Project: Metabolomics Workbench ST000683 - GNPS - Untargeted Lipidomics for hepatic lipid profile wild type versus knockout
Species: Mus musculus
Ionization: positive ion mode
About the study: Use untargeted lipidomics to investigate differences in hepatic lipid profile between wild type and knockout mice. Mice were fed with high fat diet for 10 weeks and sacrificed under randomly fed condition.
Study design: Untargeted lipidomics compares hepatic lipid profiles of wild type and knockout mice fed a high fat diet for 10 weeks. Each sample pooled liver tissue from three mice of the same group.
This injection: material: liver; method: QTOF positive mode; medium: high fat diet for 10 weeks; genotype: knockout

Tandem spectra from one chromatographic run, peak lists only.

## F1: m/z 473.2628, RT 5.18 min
59.062 14
301.148 10
413.269 54
414.267 12
417.140 8
417.168 16
417.183 5
438.332 6
473.264 100

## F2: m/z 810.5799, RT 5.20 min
184.072 7
623.502 8
624.502 10
625.508 60
669.543 11
752.519 6
810.583 100

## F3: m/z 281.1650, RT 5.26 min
121.029 5
122.032 4
149.023 62
150.026 80
151.028 100
206.089 8
207.090 18
281.165 21

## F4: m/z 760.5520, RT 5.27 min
184.072 36
285.240 7
311.261 22
313.274 23
339.289 8
549.486 61
567.499 6
575.502 27
619.468 100
702.562 20

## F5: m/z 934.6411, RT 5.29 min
471.239 5
527.301 9
581.237 4
637.298 6
675.353 4
693.367 11
731.419 8
749.421 20
805.494 6
934.642 100

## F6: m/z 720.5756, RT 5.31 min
307.243 15
325.252 16
335.237 25
353.248 21
445.301 19
463.307 47
616.176 16
621.346 17
703.553 100
720.572 95

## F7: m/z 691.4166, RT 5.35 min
301.141 29
413.265 100
615.462 5
691.409 64

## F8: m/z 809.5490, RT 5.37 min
623.502 29
624.506 100
792.521 4

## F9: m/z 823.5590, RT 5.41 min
184.072 6
339.287 8
387.288 5
623.502 36
638.525 2
651.527 2
736.432 2
805.548 2
806.532 16
823.565 100

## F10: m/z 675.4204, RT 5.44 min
184.073 20
373.280 1
374.282 1
615.174 5
616.183 4
617.172 8
657.512 1
657.543 3
658.443 2
675.422 100

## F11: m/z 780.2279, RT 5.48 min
184.073 100
185.077 8
357.069 15
373.102 15
431.089 7
447.122 8
639.499 19
745.195 16
778.067 8
780.232 82

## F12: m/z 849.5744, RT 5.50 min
184.070 5
576.507 6
649.517 100
831.605 6
832.552 42
849.582 99
